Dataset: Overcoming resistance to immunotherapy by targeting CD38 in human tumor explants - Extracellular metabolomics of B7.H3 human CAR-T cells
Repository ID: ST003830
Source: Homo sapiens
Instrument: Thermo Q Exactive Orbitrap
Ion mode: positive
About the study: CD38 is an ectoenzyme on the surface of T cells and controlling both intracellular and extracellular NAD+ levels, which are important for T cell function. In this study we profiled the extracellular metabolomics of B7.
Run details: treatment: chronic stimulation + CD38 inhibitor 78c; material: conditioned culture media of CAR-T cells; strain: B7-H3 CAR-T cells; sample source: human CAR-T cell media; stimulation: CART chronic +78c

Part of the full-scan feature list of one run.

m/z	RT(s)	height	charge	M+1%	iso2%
273.108	588	4.3e5	-	-	-
238.045	588	4.2e5	-	-	-
200.056	588	4.1e5	-	-	-
148.108	589	9.1e5	-	-	-
300.130	589	5.1e5	-	-	-
152.034	589	3.9e5	-	-	-
302.135	589	3.6e5	-	-	-
136.064	591	3.2e6	-	-	-
130.045	591	1.1e6	-	-	-
148.040	591	8.0e5	-	-	-
85.028	591	6.6e5	-	-	-
153.071	591	6.4e5	-	-	-
178.107	591	5.5e5	-	-	-
172.080	591	5.1e5	-	-	-
381.079	591	3.4e5	-	-	-
164.092	592	1.5e6	-	-	-
130.046	592	8.8e5	-	-	-
170.043	592	8.4e5	-	-	-
317.083	592	7.3e5	-	-	-
226.038	592	6.3e5	-	-	-
215.114	592	6.2e5	-	-	-
339.065	592	4.6e5	-	-	-
159.070	592	3.9e5	-	-	-
361.059	592	3.7e5	-	-	-
206.055	593	1.6e6	-	-	-
131.034	593	1.5e6	-	-	-
130.054	593	1.1e6	-	-	-
125.000	593	9.4e5	-	-	-
130.098	593	5.9e5	-	-	-
133.097	593	5.7e5	-	-	-
185.070	593	5.6e5	-	-	-
340.028	593	4.4e5	-	-	-
291.008	593	4.3e5	-	-	-
391.182	593	3.6e5	-	-	-
192.025	594	2.0e6	-	-	-
269.026	594	1.4e6	-	-	-
114.055	594	1.2e6	-	-	-
177.101	594	1.1e6	-	-	-
299.037	594	1.0e6	-	-	-
141.066	594	6.9e5	-	-	-
107.066	594	5.4e5	-	-	-
172.061	594	3.9e5	-	-	-
321.019	594	3.4e5	-	-	-
148.056	595	2.4e6	-	-	-
115.087	595	1.8e6	-	-	-
214.059	595	1.7e6	-	-	-
200.103	595	1.0e6	-	-	-
212.005	595	8.6e5	-	-	-
160.074	595	5.8e5	-	-	-
158.093	595	4.8e5	-	-	-
89.055	595	4.7e5	-	-	-
249.145	596	2.0e6	1	15	-
70.065	596	7.9e5	-	-	-
176.111	596	4.7e5	-	-	-
319.161	597	1.9e6	1	13	-
332.193	599	8.3e5	-	-	-
154.050	599	5.9e5	-	-	-
172.116	599	4.4e5	-	-	-
204.087	599	3.2e5	-	-	-
241.130	600	2.2e6	1	13	-
271.140	600	9.6e5	-	-	-
219.134	600	3.7e5	-	-	-
321.140	600	3.3e5	-	-	-
259.140	601	2.5e6	1	6	-
285.119	601	1.9e6	1	10	-
356.155	601	7.4e5	-	-	-
238.092	602	2.4e6	1	9	-
178.009	602	1.5e6	-	-	-
273.003	602	1.2e6	-	-	-
218.114	602	6.3e5	-	-	-
164.067	602	6.0e5	-	-	-
246.156	602	3.5e5	-	-	-
177.062	603	2.2e6	-	-	-
202.071	603	1.2e6	-	-	-
157.061	603	7.8e5	-	-	-
218.150	603	5.8e5	-	-	-
158.154	603	5.5e5	-	-	-
327.076	603	4.9e5	-	-	-
92.047	603	3.8e5	-	-	-
139.055	604	3.1e6	-	-	-
74.024	604	2.1e6	-	-	-
215.018	604	1.2e6	-	-	-
144.982	604	8.7e5	-	-	-
252.134	604	6.7e5	-	-	-
289.052	604	3.8e5	-	-	-
230.114	604	3.8e5	-	-	-
280.102	604	3.7e5	-	-	-
279.119	604	3.4e5	-	-	-
228.196	606	8.9e5	-	-	-
260.074	606	8.4e5	-	-	-
329.062	606	5.3e5	-	-	-
218.102	606	4.1e5	-	-	-
155.107	606	3.6e5	-	-	-
235.129	607	1.3e6	-	-	-
321.093	607	9.8e5	-	-	-
201.087	607	6.5e5	-	-	-
204.098	607	5.5e5	-	-	-
172.097	607	3.2e5	-	-	-
307.685	608	3.9e5	2	53	-
271.104	610	9.1e5	-	-	-
342.140	611	3.1e6	-	-	-
335.156	611	1.0e6	-	-	-
273.119	611	1.0e6	-	-	-
287.110	611	7.1e5	-	-	-
250.051	611	3.5e5	-	-	-
346.041	611	3.2e5	-	-	-
273.130	612	4.5e5	-	-	-
232.129	612	4.3e5	-	-	-
332.095	612	3.2e5	-	-	-
234.109	614	1.8e6	1	13	-
148.072	614	6.8e5	-	-	-
172.072	614	6.0e5	-	-	-
381.080	614	3.3e5	-	-	-
292.103	615	2.6e6	1	13	-
250.092	615	2.2e6	1	10	-
275.135	615	1.3e6	-	-	-
123.040	615	1.2e6	-	-	-
324.059	615	1.2e6	-	-	-
210.035	615	1.2e6	-	-	-
112.051	615	9.0e5	-	-	-
292.027	615	8.0e5	-	-	-
348.022	615	4.4e5	-	-	-
164.056	615	4.4e5	-	-	-
298.101	616	2.3e6	1	11	-
263.135	616	2.1e6	1	9	-
365.106	616	1.5e6	-	-	-
269.048	616	9.4e5	-	-	-
192.033	616	9.0e5	-	-	-
277.029	616	8.9e5	-	-	-
361.102	616	8.7e5	-	-	-
383.085	616	7.6e5	-	-	-
339.121	616	6.5e5	-	-	-
190.082	616	6.0e5	-	-	-
160.108	616	5.4e5	-	-	-
146.027	616	4.7e5	-	-	-
270.045	617	2.9e6	-	-	-
188.053	617	1.9e6	-	-	-
314.075	617	7.4e5	-	-	-
343.161	617	3.5e5	-	-	-
255.047	618	1.8e6	-	-	-
175.083	618	1.2e6	-	-	-
192.068	618	7.7e5	-	-	-
244.048	618	6.1e5	-	-	-
304.187	618	5.9e5	-	-	-
247.129	618	4.4e5	-	-	-
146.081	619	3.2e6	-	-	-
176.056	619	1.7e6	-	-	-
310.132	619	6.5e5	-	-	-
166.127	619	5.4e5	-	-	-
136.076	619	3.9e5	-	-	-
206.114	619	3.8e5	-	-	-
167.068	621	1.0e6	-	-	-
166.014	621	5.5e5	-	-	-
168.066	621	3.5e5	-	-	-
88.076	622	1.1e6	-	-	-
302.098	622	8.6e5	-	-	-
202.180	622	5.2e5	-	-	-
245.113	622	4.7e5	-	-	-
279.154	622	4.2e5	-	-	-
316.125	622	4.2e5	-	-	-
128.107	622	3.7e5	-	-	-
262.038	623	1.7e6	1	10	-
248.124	623	7.8e5	-	-	-
320.035	623	7.7e5	-	-	-
305.146	623	6.9e5	-	-	-
152.047	623	6.4e5	-	-	-
320.109	623	6.2e5	-	-	-
360.150	624	1.5e6	1	17	-
74.097	624	8.9e5	-	-	-
194.118	624	6.0e5	-	-	-
174.998	624	4.2e5	-	-	-
284.197	624	4.0e5	-	-	-
172.133	625	2.2e6	-	-	-
298.053	626	3.6e6	1	8	8
303.082	626	9.5e5	-	-	-
236.077	626	7.3e5	-	-	-
255.009	626	6.9e5	-	-	-
170.056	626	5.6e5	-	-	-
329.047	626	4.1e5	-	-	-
188.067	626	4.1e5	-	-	-
260.053	626	3.8e5	-	-	-
289.151	626	3.6e5	-	-	-
236.998	626	3.5e5	-	-	-
191.066	627	1.5e6	-	-	-
338.119	627	8.2e5	-	-	-
254.087	627	5.4e5	-	-	-
291.119	629	2.5e6	-	-	-
171.077	629	2.1e6	-	-	-
258.110	629	2.0e6	-	-	-
295.114	629	1.7e6	-	-	-
318.130	629	1.2e6	-	-	-
273.108	629	1.2e6	-	-	-
277.103	629	8.6e5	-	-	-
324.129	629	7.9e5	-	-	-
234.097	629	7.8e5	-	-	-
268.103	629	7.4e5	-	-	-
282.118	629	7.1e5	-	-	-
229.118	629	6.6e5	-	-	-
294.118	629	6.1e5	-	-	-
252.108	629	5.7e5	-	-	-
328.124	629	4.8e5	-	-	-
259.092	629	4.6e5	-	-	-
146.093	629	3.9e5	-	-	-
210.061	630	1.4e6	-	-	-
190.108	630	1.2e6	1	12	-
317.146	630	9.6e5	-	-	-
215.114	630	5.5e5	-	-	-
212.056	630	4.5e5	-	-	-
257.077	630	4.1e5	-	-	-
233.027	630	3.5e5	-	-	-
228.061	630	3.3e5	-	-	-
275.087	631	3.6e6	1	10	-
231.098	631	2.2e6	-	-	-
74.024	631	6.6e5	-	-	-
294.130	631	4.1e5	-	-	-
309.165	631	3.4e5	-	-	-
278.987	633	2.9e6	-	-	-
525.020	633	5.2e5	-	-	-
922.278	633	3.8e5	-	-	-
280.983	633	3.6e5	-	-	-
790.525	633	3.4e5	-	-	-
241.011	633	3.3e5	-	-	-
114.091	634	3.3e6	-	-	-
151.984	634	2.1e6	-	-	-
284.995	634	1.1e6	-	-	-
155.082	634	1.1e6	-	-	-
195.026	634	1.0e6	-	-	-
481.055	634	9.4e5	-	-	-
261.156	634	6.6e5	-	-	-
282.145	634	6.6e5	-	-	-
153.999	634	6.3e5	-	-	-
168.138	634	5.9e5	-	-	-
371.058	634	4.6e5	-	-	-
304.027	634	3.8e5	-	-	-
169.134	634	3.5e5	-	-	-
120.011	636	1.8e6	-	-	-
122.027	636	1.6e6	-	-	-
338.175	636	1.4e6	-	-	-
318.202	636	1.1e6	-	-	-
74.024	636	9.5e5	-	-	-
285.021	636	9.3e5	-	-	-
251.041	636	8.8e5	-	-	-
149.023	636	7.6e5	-	-	-
245.023	636	7.5e5	-	-	-
187.071	636	4.4e5	-	-	-
257.125	636	4.1e5	-	-	-
271.027	636	3.7e5	-	-	-
224.004	636	3.6e5	-	-	-
278.087	637	3.0e6	1	11	-
296.098	637	2.9e6	1	14	-
177.999	637	6.3e5	-	-	-
196.010	637	4.0e5	-	-	-
248.042	637	3.9e5	-	-	-
304.103	637	3.4e5	-	-	-
293.098	638	1.9e6	1	12	-
206.066	638	7.2e5	-	-	-
351.103	638	5.2e5	-	-	-
331.125	638	4.4e5	-	-	-
337.088	638	4.2e5	-	-	-
262.103	639	1.7e6	-	-	-
192.050	639	1.1e6	-	-	-
164.056	639	4.5e5	-	-	-
201.051	640	5.2e5	-	-	-
678.866	640	3.4e5	-	-	-
656.885	641	1.1e6	1	14	-
112.039	642	7.8e5	-	-	-
176.962	642	7.1e5	-	-	-
276.155	642	5.8e5	-	-	-
203.007	642	4.3e5	-	-	-
146.980	642	3.7e5	-	-	-
218.066	642	3.6e5	-	-	-
336.894	644	2.6e6	1	6	-
400.901	644	1.4e6	-	-	-
98.984	644	1.2e6	-	-	-
256.928	644	1.1e6	-	-	-
414.885	644	8.6e5	1	17	-
140.011	644	5.4e5	-	-	-
357.934	644	5.1e5	-	-	-
232.082	644	4.4e5	-	-	-
620.800	644	4.2e5	-	-	-
207.061	644	3.8e5	-	-	-
556.794	645	3.6e5	-	-	-
433.887	646	1.1e6	-	-	-
148.043	646	4.5e5	-	-	-
399.905	646	3.7e5	-	-	-
218.125	647	3.7e6	1	7	-
438.843	648	2.1e6	1	5	-
172.024	648	1.4e6	1	7	-
143.045	648	5.8e5	-	-	-
333.082	649	3.7e5	-	-	-
335.074	651	7.9e5	-	-	-
540.835	651	5.4e5	-	-	-
358.876	651	4.1e5	-	-	-
348.093	651	3.3e5	-	-	-
313.052	652	2.6e6	1	9	10
280.066	652	8.6e5	-	-	-
244.045	652	7.6e5	-	-	-
142.948	652	6.1e5	-	-	-
460.825	652	4.3e5	-	-	-
366.103	652	3.9e5	-	-	-
223.075	653	1.1e6	-	-	-
365.083	653	7.8e5	-	-	-
150.055	653	3.2e5	-	-	-
347.072	654	1.7e6	1	15	-
239.139	654	1.6e6	-	-	-
339.103	654	1.6e6	1	13	-
166.086	654	5.1e5	-	-	-
495.221	654	4.5e5	1	32	-
248.114	654	4.4e5	-	-	-
233.113	654	3.3e5	-	-	-
146.081	655	3.4e6	-	-	-
309.129	655	2.1e6	-	-	-
342.140	655	1.3e6	-	-	-
149.071	655	4.3e5	-	-	-
279.082	655	4.0e5	-	-	-
319.077	655	3.4e5	-	-	-
203.053	656	5.8e5	-	-	-
198.098	656	4.6e5	-	-	-
295.150	656	3.3e5	-	-	-
245.077	658	9.9e5	-	-	-
293.145	658	4.0e5	-	-	-
288.083	659	4.5e5	-	-	-
176.103	659	3.4e5	-	-	-
258.110	659	3.2e5	-	-	-
471.219	660	2.3e6	1	21	-
340.087	660	1.3e6	-	-	-
525.222	660	1.0e6	-	-	-
353.119	660	8.3e5	-	-	-
318.093	660	8.1e5	-	-	-
194.085	660	6.5e5	-	-	-
247.093	660	4.1e5	-	-	-
219.005	660	3.8e5	-	-	-
247.104	662	1.4e6	-	-	-
261.072	662	6.0e5	-	-	-
266.150	662	5.6e5	-	-	-
278.124	662	4.0e5	-	-	-
337.155	663	3.3e6	-	-	-
341.164	663	2.1e6	2	39	-
521.112	663	8.9e5	1	22	-
337.211	663	7.0e5	-	-	-
265.112	663	6.5e5	-	-	-
317.146	663	6.0e5	-	-	-
362.172	663	5.3e5	-	-	-
109.101	663	4.3e5	-	-	-
522.203	663	3.2e5	-	-	-
440.150	664	2.2e6	-	-	-
363.168	664	1.8e6	1	15	13
84.292	664	5.9e5	-	-	-
245.124	664	5.3e5	-	-	-
257.124	664	4.5e5	-	-	-
198.113	664	4.4e5	-	-	-
340.666	664	4.3e5	-	-	-
673.335	664	3.4e5	-	-	-
158.093	664	3.3e5	-	-	-
359.154	666	2.4e6	1	14	-
457.131	666	1.8e6	1	13	-
548.261	666	1.4e6	1	30	-
519.124	666	1.2e6	1	25	-
203.114	666	8.0e5	-	-	-
415.149	666	7.6e5	-	-	-
260.113	666	6.9e5	-	-	-
275.171	666	5.8e5	-	-	-
333.140	666	4.3e5	-	-	-
175.119	667	2.4e6	1	7	-
130.159	667	1.7e6	-	-	-
553.180	667	7.7e5	-	-	-
257.161	667	7.5e5	-	-	-
301.151	667	6.5e5	-	-	-
291.166	667	5.4e5	-	-	-
70.065	667	5.3e5	-	-	-
345.157	667	3.9e5	-	-	-
143.129	667	3.6e5	-	-	-
393.151	667	3.2e5	-	-	-
309.129	668	2.2e6	-	-	-
353.167	668	6.9e5	-	-	-
217.130	668	6.9e5	-	-	-
184.108	668	6.6e5	-	-	-
111.044	668	5.8e5	-	-	-
351.150	668	5.1e5	-	-	-
170.093	668	3.8e5	-	-	-
147.084	668	3.3e5	-	-	-
110.060	669	1.1e6	-	-	-
199.108	669	4.3e5	-	-	-
173.092	669	4.3e5	-	-	-
379.183	669	3.4e5	-	-	-
231.061	670	4.5e5	-	-	-
83.060	671	2.7e6	-	-	-
206.114	671	5.3e5	-	-	-
133.105	671	5.2e5	-	-	-
274.056	673	1.3e6	1	11	-
314.108	673	8.8e5	-	-	-
291.155	673	6.4e5	-	-	-
278.087	673	3.9e5	-	-	-
260.088	673	3.8e5	-	-	-
315.152	674	2.5e6	1	12	-
130.086	674	9.2e5	-	-	-
331.147	674	5.0e5	-	-	-
291.083	674	4.0e5	-	-	-
203.138	674	3.9e5	-	-	-
200.056	674	3.4e5	-	-	-
